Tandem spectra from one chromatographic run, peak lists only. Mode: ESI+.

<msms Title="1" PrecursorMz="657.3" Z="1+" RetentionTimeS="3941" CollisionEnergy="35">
<masses>203.0 203.9 219.2 220.1 275.2 291.1 308.4 437.2 438.2 454.2 493.4 495.4 511.3 512.0 576.2 598.4 639.4 640.4</masses>
<heights>8 39 14 15 65 44 5 16 4 9 53 70 100 4 4 5 16 21</heights>
</msms>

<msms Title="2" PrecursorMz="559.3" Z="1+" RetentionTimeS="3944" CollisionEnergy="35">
<masses>505.3 523.2 541.2</masses>
<heights>12 60 100</heights>
</msms>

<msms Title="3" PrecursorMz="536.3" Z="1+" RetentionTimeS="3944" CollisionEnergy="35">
<masses>291.0 330.1 351.3 372.3 383.4 390.5 396.8 405.3 408.5 452.9 453.8 462.0 474.3 475.1 500.4 518.3 527.3</masses>
<heights>3 3 2 21 2 3 3 3 3 2 4 2 3 3 5 100 3</heights>
</msms>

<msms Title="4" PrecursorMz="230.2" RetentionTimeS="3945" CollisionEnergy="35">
<masses>70.9 182.1 188.9 194.0 202.0 212.1</masses>
<heights>3 4 2 7 2 100</heights>
</msms>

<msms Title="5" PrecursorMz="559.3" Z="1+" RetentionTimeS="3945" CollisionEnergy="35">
<masses>383.3 400.9 488.5 505.6 506.4 523.3 524.3 541.5 542.3 551.8</masses>
<heights>2 3 3 6 8 15 67 42 100 2</heights>
</msms>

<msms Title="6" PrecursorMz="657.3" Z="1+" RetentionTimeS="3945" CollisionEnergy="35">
<masses>203.0 204.1 219.0 220.1 275.2 291.1 421.3 437.3 454.3 477.3 493.3 494.4 495.4 496.2 511.3 639.2 640.3 648.0</masses>
<heights>7 33 13 16 66 48 7 9 6 5 52 10 62 8 100 13 19 4</heights>
</msms>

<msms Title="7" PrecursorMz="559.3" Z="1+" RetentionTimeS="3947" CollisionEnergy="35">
<masses>505.4 523.3 540.6 541.3</masses>
<heights>11 59 10 100</heights>
</msms>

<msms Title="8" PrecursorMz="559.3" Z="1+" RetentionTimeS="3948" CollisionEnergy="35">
<masses>505.3 506.5 523.5 524.4 541.3 542.3</masses>
<heights>5 9 26 42 49 100</heights>
</msms>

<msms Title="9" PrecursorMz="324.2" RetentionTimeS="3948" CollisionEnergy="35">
<masses>212.0 268.1</masses>
<heights>4 100</heights>
</msms>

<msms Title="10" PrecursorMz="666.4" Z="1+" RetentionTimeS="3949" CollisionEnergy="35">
<masses>267.0 324.9 350.4 414.3 469.3 486.9 498.3 541.4 565.9 568.6 586.4 612.4 621.3 630.4 631.5 648.4 649.3 656.7</masses>
<heights>10 10 7 11 23 13 7 24 11 6 7 19 17 27 14 100 21 10</heights>
</msms>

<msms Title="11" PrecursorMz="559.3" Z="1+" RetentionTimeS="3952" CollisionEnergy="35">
<masses>233.0 402.5 462.2 486.4 506.3 523.4 524.3 537.2 541.2 542.2 543.2</masses>
<heights>2 2 2 3 11 13 56 3 23 100 3</heights>
</msms>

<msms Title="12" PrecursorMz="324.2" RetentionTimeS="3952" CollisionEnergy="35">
<masses>212.1 268.1</masses>
<heights>3 100</heights>
</msms>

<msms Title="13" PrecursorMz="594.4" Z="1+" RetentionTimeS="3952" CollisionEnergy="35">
<masses>239.1 245.1 397.3 418.8 432.3 447.4 481.9 511.7 519.2 520.4 534.1 558.5 559.2 567.1 570.7 576.2 577.1 584.4</masses>
<heights>10 9 11 13 16 19 12 17 11 13 18 42 63 16 12 100 74 10</heights>
</msms>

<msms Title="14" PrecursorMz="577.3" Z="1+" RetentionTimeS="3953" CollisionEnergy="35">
<masses>239.2 271.1 393.0 408.2 409.9 456.7 505.4 515.3 518.8 521.3 523.3 532.3 533.2 541.1 558.6 559.2 560.3 567.9</masses>
<heights>8 7 6 6 7 12 6 6 9 7 69 7 17 49 35 100 13 12</heights>
</msms>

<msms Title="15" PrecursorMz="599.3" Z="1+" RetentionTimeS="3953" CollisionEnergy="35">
<masses>471.4 511.3 513.4 537.4 555.3 556.3 557.4 563.2 571.4 581.3 582.5</masses>
<heights>4 2 10 3 13 6 3 2 3 100 21</heights>
</msms>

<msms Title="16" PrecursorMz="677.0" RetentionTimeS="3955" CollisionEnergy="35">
<masses>398.4 439.3 440.8 471.3 484.0 578.3 613.0 615.2 618.5 630.5 633.2 635.8 640.3 641.3 644.2 658.4 659.3 668.2</masses>
<heights>31 20 27 18 18 19 23 26 18 60 45 37 74 22 27 100 36 19</heights>
</msms>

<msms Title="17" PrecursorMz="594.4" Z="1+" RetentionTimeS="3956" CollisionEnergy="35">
<masses>283.4 422.7 435.3 457.7 465.2 493.8 496.9 500.4 513.6 534.2 541.0 541.6 548.2 558.9 559.7 562.9 576.4 577.3</masses>
<heights>6 15 7 13 8 10 6 8 6 8 11 6 13 88 9 12 100 58</heights>
</msms>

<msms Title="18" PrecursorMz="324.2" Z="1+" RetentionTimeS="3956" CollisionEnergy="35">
<masses>212.1 268.2</masses>
<heights>4 100</heights>
</msms>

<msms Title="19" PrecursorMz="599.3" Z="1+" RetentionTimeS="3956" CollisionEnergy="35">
<masses>471.3 513.3 514.4 515.5 537.4 555.4 556.4 563.3 564.1 571.2 581.3 582.5</masses>
<heights>3 12 4 2 3 15 6 3 3 3 100 16</heights>
</msms>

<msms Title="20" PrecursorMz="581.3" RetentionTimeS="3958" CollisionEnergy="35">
<masses>241.0 287.1 315.0 321.2 442.9 444.4 483.3 490.8 494.9 508.3 524.1 535.1 537.3 545.1 554.0 562.5 563.4 572.0</masses>
<heights>10 14 60 11 12 10 18 10 14 12 10 37 28 19 18 83 100 23</heights>
</msms>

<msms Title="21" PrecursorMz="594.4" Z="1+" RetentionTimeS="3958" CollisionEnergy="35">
<masses>281.1 313.3 319.3 367.4 406.0 413.0 427.3 451.4 527.6 534.3 541.5 547.5 558.4 559.1 575.7 576.5 577.3 585.2</masses>
<heights>7 12 7 12 8 6 8 12 10 7 18 8 24 100 77 78 96 11</heights>
</msms>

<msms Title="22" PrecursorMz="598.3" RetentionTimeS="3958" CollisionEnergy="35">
<masses>315.1 333.0 471.5 499.3 511.4 513.4 515.4 526.8 537.3 544.6 555.4 557.4 562.8 563.4 571.4 579.9 580.8 581.5</masses>
<heights>13 8 10 5 7 23 5 6 4 4 33 5 25 11 11 10 15 100</heights>
</msms>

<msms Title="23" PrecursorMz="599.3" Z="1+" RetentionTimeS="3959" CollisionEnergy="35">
<masses>471.3 511.3 513.2 514.4 515.5 537.3 555.3 556.4 557.5 563.6 571.3 581.4 582.5</masses>
<heights>7 2 12 3 5 5 23 4 2 6 3 100 19</heights>
</msms>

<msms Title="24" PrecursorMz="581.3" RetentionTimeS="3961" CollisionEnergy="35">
<masses>259.2 287.1 315.0 429.1 482.3 483.4 493.3 495.5 499.6 501.5 517.3 535.1 537.7 544.8 553.9 557.4 562.6 563.5</masses>
<heights>19 36 72 13 20 39 13 19 26 18 20 44 29 50 24 15 62 100</heights>
</msms>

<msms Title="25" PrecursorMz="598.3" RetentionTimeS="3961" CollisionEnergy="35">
<masses>287.2 315.1 333.0 471.4 511.2 513.4 515.3 517.2 531.5 535.1 545.0 555.4 557.4 562.3 563.2 571.4 580.7 581.5</masses>
<heights>5 23 12 8 5 28 10 6 4 7 9 39 3 11 31 7 35 100</heights>
</msms>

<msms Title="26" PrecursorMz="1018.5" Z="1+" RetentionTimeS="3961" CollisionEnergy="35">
<masses>353.3 497.1 532.2 537.3 707.2 711.3 817.5 820.2 855.4 856.3 857.0 857.7 915.7 928.0 955.7 972.0 974.3 1000.2</masses>
<heights>13 8 13 8 14 6 14 5 27 100 8 8 6 11 6 5 13 17</heights>
</msms>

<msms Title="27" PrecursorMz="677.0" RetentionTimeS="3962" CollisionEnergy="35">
<masses>316.6 389.5 514.1 523.6 532.1 547.3 594.0 596.3 609.2 623.5 633.2 640.5 641.3 649.6 658.1 658.8 659.5 667.5</masses>
<heights>55 22 26 19 33 22 35 42 22 23 35 43 21 31 100 51 19 17</heights>
</msms>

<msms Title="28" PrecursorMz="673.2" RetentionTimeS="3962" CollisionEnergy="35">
<masses>291.2 399.4 454.1 495.5 501.5 509.3 510.4 511.4 527.5 554.1 559.9 574.3 599.7 637.3 640.6 654.6 655.2 656.2</masses>
<heights>26 10 10 10 9 24 33 70 21 9 8 9 17 8 11 26 100 11</heights>
</msms>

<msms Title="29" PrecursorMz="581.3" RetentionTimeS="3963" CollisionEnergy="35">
<masses>241.3 269.3 287.2 315.1 405.2 476.2 483.5 493.4 513.5 515.8 523.2 535.1 536.0 537.1 544.3 562.0 563.1 571.8</masses>
<heights>15 12 30 56 17 13 27 17 16 15 20 36 16 25 12 37 100 12</heights>
</msms>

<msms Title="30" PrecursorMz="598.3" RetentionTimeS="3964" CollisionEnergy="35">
<masses>287.2 315.2 333.1 471.4 499.3 511.3 513.4 515.3 517.3 534.9 537.4 555.3 557.4 562.9 571.5 579.6 580.5 581.4</masses>
<heights>5 19 10 12 5 9 27 8 4 8 5 35 5 35 7 8 21 100</heights>
</msms>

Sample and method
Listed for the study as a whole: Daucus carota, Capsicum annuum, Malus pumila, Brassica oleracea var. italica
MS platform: LTQ-FT (Thermo Fisher Scientific)
This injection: isolate: KDRI2022_SE62_KP002; tissue: stalk and floret; organism: Brassica oleracea var. italica
Dataset: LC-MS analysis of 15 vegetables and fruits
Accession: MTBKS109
